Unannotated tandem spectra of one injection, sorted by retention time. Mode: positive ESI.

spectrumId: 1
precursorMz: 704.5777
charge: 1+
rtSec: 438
184.0727 = 100, 185.0757 = 13, 704.5766 = 21

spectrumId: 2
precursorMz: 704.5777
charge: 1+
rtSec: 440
86.0961 = 2, 104.1065 = 2, 184.0723 = 100, 185.0756 = 15, 563.5383 = 3
704.5768 = 25

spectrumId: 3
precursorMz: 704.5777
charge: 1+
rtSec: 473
184.0724 = 100, 185.0759 = 18, 704.5772 = 24

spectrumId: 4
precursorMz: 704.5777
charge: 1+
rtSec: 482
184.0724 = 100, 185.0763 = 17, 704.5768 = 24

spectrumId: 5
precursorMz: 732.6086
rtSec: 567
184.0727 = 100, 185.0762 = 11, 732.6074 = 24

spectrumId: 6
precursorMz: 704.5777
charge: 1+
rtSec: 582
184.0728 = 100, 185.0756 = 13, 704.5771 = 20

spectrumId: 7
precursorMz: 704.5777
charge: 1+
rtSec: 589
184.0727 = 100, 185.0755 = 15, 704.5771 = 25

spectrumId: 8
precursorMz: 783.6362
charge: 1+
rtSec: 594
184.0724 = 100, 185.0745 = 4, 783.6346 = 32

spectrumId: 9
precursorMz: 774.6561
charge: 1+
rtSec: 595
184.0721 = 100, 185.0753 = 16, 774.6552 = 39

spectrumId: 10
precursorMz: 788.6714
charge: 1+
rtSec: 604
184.0727 = 100, 185.0756 = 12, 788.6699 = 43

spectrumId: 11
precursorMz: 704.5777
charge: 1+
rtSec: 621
184.0725 = 100, 185.0759 = 15, 704.5782 = 22

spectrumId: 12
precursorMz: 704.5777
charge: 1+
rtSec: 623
184.0729 = 100, 185.0758 = 15, 704.5773 = 22

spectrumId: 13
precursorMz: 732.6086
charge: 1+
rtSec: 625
184.0726 = 100, 185.0759 = 13, 186.0770 = 3, 732.6087 = 31

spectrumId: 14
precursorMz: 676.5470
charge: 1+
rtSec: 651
184.0728 = 100, 185.0758 = 16, 676.5453 = 18

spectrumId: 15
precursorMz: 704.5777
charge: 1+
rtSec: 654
184.0726 = 100, 185.0760 = 11, 704.5780 = 22

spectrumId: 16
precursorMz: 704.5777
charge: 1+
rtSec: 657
184.0724 = 100, 185.0755 = 17, 704.5768 = 21

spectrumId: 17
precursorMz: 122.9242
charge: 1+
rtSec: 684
53.0374 = 34, 67.0523 = 63, 67.0830 = 4, 81.0692 = 26, 95.0425 = 100
95.0560 = 63, 95.0884 = 4, 106.0657 = 31, 108.0547 = 22

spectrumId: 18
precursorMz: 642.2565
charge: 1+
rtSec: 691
86.0964 = 3, 104.1065 = 42, 499.2201 = 20, 500.2203 = 2, 558.2946 = 100
559.2980 = 15

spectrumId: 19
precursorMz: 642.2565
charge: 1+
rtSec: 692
86.0960 = 4, 104.1068 = 45, 499.2240 = 17, 558.2953 = 100, 559.2985 = 20

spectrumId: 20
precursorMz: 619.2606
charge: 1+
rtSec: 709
86.0962 = 3, 87.1004 = 3, 104.1072 = 48, 105.1104 = 11, 163.9546 = 2
280.8176 = 2, 475.2215 = 7, 476.2245 = 15, 477.2228 = 4, 534.2939 = 21
535.2979 = 100, 536.2974 = 18

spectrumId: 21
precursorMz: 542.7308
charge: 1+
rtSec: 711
104.1070 = 7, 122.9242 = 44, 184.0717 = 11, 206.8853 = 100, 290.8463 = 33

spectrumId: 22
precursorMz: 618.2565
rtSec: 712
86.0961 = 2, 104.1070 = 45, 475.2211 = 20, 534.2944 = 100, 535.2965 = 14

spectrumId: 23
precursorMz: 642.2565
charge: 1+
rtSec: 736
86.0970 = 3, 104.1071 = 41, 499.2218 = 15, 558.2939 = 100, 559.2961 = 15

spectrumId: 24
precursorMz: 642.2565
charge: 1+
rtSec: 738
104.1069 = 28, 499.2198 = 21, 558.2956 = 100, 559.3019 = 16

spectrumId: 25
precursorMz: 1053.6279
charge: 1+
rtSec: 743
104.1063 = 15, 475.2201 = 2, 499.2154 = 2, 534.2929 = 42, 535.2479 = 1
535.2986 = 3, 558.2941 = 35, 559.2961 = 2, 599.4297 = 1, 623.4454 = 1
1029.6245 = 1, 1053.6255 = 100

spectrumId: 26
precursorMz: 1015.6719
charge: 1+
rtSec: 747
104.1068 = 10, 184.0728 = 6, 455.1946 = 1, 478.3218 = 2, 496.3397 = 12
497.3443 = 1, 502.3303 = 1, 511.3615 = 1, 520.3367 = 15, 521.3340 = 1
534.2911 = 1, 535.3426 = 1, 599.4316 = 2, 618.2440 = 1, 623.4343 = 1
624.4495 = 1, 1015.6702 = 100

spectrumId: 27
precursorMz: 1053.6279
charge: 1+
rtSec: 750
86.0985 = 6, 104.1070 = 21, 475.2214 = 2, 534.2932 = 42, 534.3495 = 3
535.2969 = 9, 536.2901 = 3, 558.2955 = 44, 558.6299 = 1, 558.7278 = 2
559.2971 = 4, 624.4219 = 2, 624.4494 = 1, 968.1467 = 1, 1030.6174 = 2
1053.6238 = 100

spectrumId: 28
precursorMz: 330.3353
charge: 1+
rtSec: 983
81.0689 = 8, 96.9181 = 2, 98.1028 = 6, 106.0830 = 7, 110.1003 = 2
123.0791 = 8, 151.0733 = 7, 174.0806 = 5, 184.1311 = 8, 207.1381 = 11
235.1962 = 1, 286.3028 = 2, 312.1654 = 5, 312.3197 = 16, 330.3355 = 100

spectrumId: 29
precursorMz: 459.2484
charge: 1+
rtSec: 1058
45.0451 = 100, 45.0693 = 2, 46.0416 = 8, 112.0437 = 2, 119.0852 = 17
120.0872 = 9, 151.0734 = 13, 205.0853 = 4, 219.1451 = 5, 232.0916 = 6
336.2488 = 3, 392.3131 = 5, 415.2127 = 6, 415.2497 = 2

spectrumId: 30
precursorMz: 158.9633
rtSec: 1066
46.9873 = 44, 90.9766 = 100, 91.0129 = 3, 117.0543 = 26

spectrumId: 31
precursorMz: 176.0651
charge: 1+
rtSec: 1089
141.0353 = 100, 141.0869 = 2, 176.0679 = 70

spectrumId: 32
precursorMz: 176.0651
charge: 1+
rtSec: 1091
60.0799 = 43, 134.0944 = 80, 176.0638 = 100

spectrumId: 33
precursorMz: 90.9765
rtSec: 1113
46.9869 = 100, 65.0376 = 7

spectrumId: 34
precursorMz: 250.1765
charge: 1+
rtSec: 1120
182.7144 = 5, 202.6685 = 61, 250.1803 = 100

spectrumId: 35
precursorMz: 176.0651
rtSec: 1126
60.0809 = 100, 91.0534 = 40, 92.0585 = 63, 96.0886 = 50, 176.0678 = 40

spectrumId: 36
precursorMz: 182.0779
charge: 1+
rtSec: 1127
88.0757 = 18, 98.0933 = 16, 110.0578 = 44, 182.0762 = 100

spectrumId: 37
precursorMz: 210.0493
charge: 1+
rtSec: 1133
95.0863 = 39, 118.9945 = 10, 160.8163 = 5, 208.0301 = 59, 210.0486 = 100

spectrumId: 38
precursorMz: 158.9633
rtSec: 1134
69.0700 = 100, 69.1177 = 3, 90.9746 = 24

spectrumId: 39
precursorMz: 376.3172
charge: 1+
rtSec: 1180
45.0443 = 9, 131.0717 = 3, 132.1005 = 8, 151.1072 = 5, 152.1062 = 5
192.0354 = 3, 197.0780 = 2, 255.1195 = 7, 255.1761 = 1, 286.9977 = 6
289.1045 = 7, 305.2047 = 1, 331.9257 = 2, 335.1011 = 2, 358.1703 = 5
358.2694 = 6, 376.3183 = 100

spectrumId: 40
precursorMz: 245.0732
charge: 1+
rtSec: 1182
83.0488 = 13, 95.0079 = 8, 106.0346 = 3, 124.0861 = 4, 133.0870 = 13
138.0618 = 10, 245.0714 = 100

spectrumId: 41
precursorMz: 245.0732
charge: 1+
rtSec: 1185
60.0570 = 4, 69.0331 = 9, 143.0294 = 5, 228.0451 = 11, 245.0757 = 100

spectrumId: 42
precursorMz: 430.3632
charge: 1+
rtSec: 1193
45.0453 = 100, 46.0482 = 2, 119.0715 = 5, 151.0001 = 2, 195.0966 = 3
292.1279 = 2, 311.2893 = 5, 413.2351 = 2

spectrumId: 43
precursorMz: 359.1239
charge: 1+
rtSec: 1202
58.0636 = 2, 70.0667 = 1, 123.0422 = 3, 139.0685 = 2, 177.0868 = 17
177.8259 = 3, 179.9833 = 1, 180.1896 = 1, 197.0833 = 2, 204.0614 = 1
207.0957 = 4, 211.0910 = 1, 221.0932 = 4, 222.0732 = 2, 239.0996 = 5
239.1352 = 1, 267.1003 = 1, 331.9331 = 3, 340.3507 = 5, 341.1174 = 6
342.1202 = 3, 359.1235 = 100

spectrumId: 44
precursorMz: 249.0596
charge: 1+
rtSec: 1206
67.0557 = 41, 189.1295 = 13, 249.0606 = 100

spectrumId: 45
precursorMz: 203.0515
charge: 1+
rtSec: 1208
59.0509 = 70, 142.1562 = 100, 158.1199 = 37

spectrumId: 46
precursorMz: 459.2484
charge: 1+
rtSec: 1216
41.0386 = 5, 45.0453 = 100, 64.9770 = 3, 95.0428 = 5, 119.0840 = 21
165.0504 = 7, 235.1504 = 8, 265.0268 = 2, 328.1480 = 3, 329.1877 = 5
333.2903 = 2, 459.2502 = 8

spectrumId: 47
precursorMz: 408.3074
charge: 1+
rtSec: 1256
81.0181 = 100, 89.0570 = 27, 94.0274 = 51, 122.0607 = 30, 133.0836 = 5
180.0978 = 6, 182.0850 = 28, 195.1202 = 44, 206.1532 = 20, 208.0954 = 8
250.1767 = 74, 253.1143 = 9, 266.1641 = 24, 295.1435 = 26, 328.1132 = 14
331.0723 = 9, 332.0740 = 17, 362.2924 = 4, 375.2811 = 8, 380.2183 = 43
380.2628 = 6, 395.2736 = 27

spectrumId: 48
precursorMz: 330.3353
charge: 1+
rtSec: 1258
44.0483 = 4, 45.0435 = 7, 88.0742 = 1, 98.9837 = 3, 109.0979 = 8
207.1232 = 2, 212.9732 = 7, 213.1082 = 5, 258.2753 = 3, 274.2592 = 2
285.2099 = 5, 294.0694 = 8, 299.0344 = 2, 312.3212 = 1, 330.3361 = 100

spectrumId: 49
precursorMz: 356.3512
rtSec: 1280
72.0805 = 3, 106.9645 = 2, 161.1071 = 5, 180.0442 = 5, 223.0904 = 4
272.0398 = 3, 287.9000 = 3, 296.1537 = 9, 297.1664 = 6, 311.2837 = 14
315.1140 = 2, 338.3303 = 4, 356.3484 = 100

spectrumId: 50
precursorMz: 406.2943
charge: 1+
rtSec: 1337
45.0446 = 97, 64.9777 = 14, 74.0947 = 47, 81.0168 = 99, 81.0532 = 3
153.0850 = 72, 193.0805 = 15, 232.1648 = 100, 249.1652 = 51, 288.2668 = 55
288.3019 = 5, 304.1765 = 33, 318.2079 = 8, 350.0874 = 51

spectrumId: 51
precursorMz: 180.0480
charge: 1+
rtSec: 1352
78.9855 = 100, 79.0215 = 4, 124.0358 = 10, 138.1039 = 47, 152.0837 = 39
162.1294 = 33

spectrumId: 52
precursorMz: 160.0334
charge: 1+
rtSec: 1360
58.0647 = 100, 58.0854 = 4, 130.0600 = 21

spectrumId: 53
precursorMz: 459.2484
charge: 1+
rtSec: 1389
45.0451 = 100, 82.0372 = 6, 119.0843 = 11, 129.0545 = 3, 130.0553 = 4
135.0771 = 4, 137.0567 = 5, 148.0661 = 3, 175.1079 = 3, 181.0836 = 7
186.1111 = 4, 229.0742 = 4, 269.2175 = 3, 367.7974 = 6, 441.1454 = 4
442.2494 = 2, 459.2472 = 3

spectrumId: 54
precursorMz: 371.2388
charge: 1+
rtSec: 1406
60.0558 = 16, 89.0611 = 12, 90.0643 = 5, 98.9174 = 3, 138.0634 = 3
230.1394 = 4, 235.1172 = 5, 253.1456 = 7, 255.1209 = 3, 267.0014 = 2
331.0669 = 7, 371.2400 = 100

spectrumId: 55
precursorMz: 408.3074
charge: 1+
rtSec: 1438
45.0342 = 11, 81.0183 = 100, 89.0541 = 13, 91.0523 = 14, 94.0271 = 22
100.1105 = 9, 107.0657 = 14, 133.0844 = 13, 136.0706 = 11, 150.1047 = 19
175.0917 = 10, 178.1183 = 11, 187.1479 = 9, 195.1222 = 10, 206.1146 = 9
206.1516 = 13, 221.1718 = 11, 250.1762 = 50, 253.1122 = 9, 266.1716 = 23
406.2835 = 15, 408.3036 = 45

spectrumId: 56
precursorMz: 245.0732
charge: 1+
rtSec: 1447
125.0292 = 12, 142.1227 = 6, 143.0315 = 23, 143.0730 = 1, 145.0179 = 1
150.0872 = 4, 245.0742 = 100

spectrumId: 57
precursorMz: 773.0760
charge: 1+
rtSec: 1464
163.9809 = 3, 273.0169 = 7, 398.0314 = 29, 399.0240 = 2, 523.0483 = 100
523.1351 = 2, 524.0540 = 10, 648.0588 = 15, 773.0793 = 10

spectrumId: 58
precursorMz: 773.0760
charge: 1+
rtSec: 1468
148.0013 = 4, 273.0193 = 4, 398.0291 = 32, 399.0366 = 3, 522.9443 = 2
523.0448 = 100, 524.0494 = 14, 604.4042 = 4, 648.0643 = 6, 773.0724 = 10

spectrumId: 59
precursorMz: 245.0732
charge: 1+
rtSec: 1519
46.0640 = 10, 143.0266 = 21, 158.0777 = 33, 158.1111 = 4, 228.0627 = 28
245.0741 = 100

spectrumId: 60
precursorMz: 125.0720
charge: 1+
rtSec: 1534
42.0338 = 100, 43.0307 = 13, 79.0522 = 9, 84.0447 = 53, 125.0727 = 5

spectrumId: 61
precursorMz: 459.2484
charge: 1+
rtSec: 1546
45.0449 = 100, 69.0317 = 8, 74.0972 = 3, 119.0852 = 40, 124.0484 = 2
137.0577 = 13, 259.1630 = 4, 263.1290 = 11, 311.8882 = 3, 316.9192 = 3
362.3296 = 7, 441.7786 = 5

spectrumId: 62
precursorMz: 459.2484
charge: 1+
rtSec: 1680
45.0454 = 100, 119.0853 = 19, 120.0896 = 9, 123.0795 = 4, 134.0169 = 4
137.0921 = 3, 146.1037 = 6, 192.1761 = 4, 267.8481 = 7, 281.1371 = 3
341.1855 = 6, 413.0588 = 5, 416.2094 = 3, 441.8020 = 7

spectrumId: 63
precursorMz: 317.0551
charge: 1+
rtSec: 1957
88.0740 = 1, 100.0335 = 3, 113.0576 = 3, 169.0542 = 4, 183.0700 = 4
213.0425 = 19, 227.0579 = 8, 243.0559 = 4, 255.0522 = 1, 270.2718 = 2
271.0513 = 58, 272.0522 = 6, 299.0162 = 2, 299.0467 = 11, 299.8795 = 1
317.0552 = 100

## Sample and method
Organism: Homo sapiens
Acquired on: 6545 Q-TOF LC/MS
Study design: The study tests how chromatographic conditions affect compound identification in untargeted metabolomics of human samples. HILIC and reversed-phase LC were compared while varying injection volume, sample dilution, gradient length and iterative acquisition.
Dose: 5 uL injection
Title: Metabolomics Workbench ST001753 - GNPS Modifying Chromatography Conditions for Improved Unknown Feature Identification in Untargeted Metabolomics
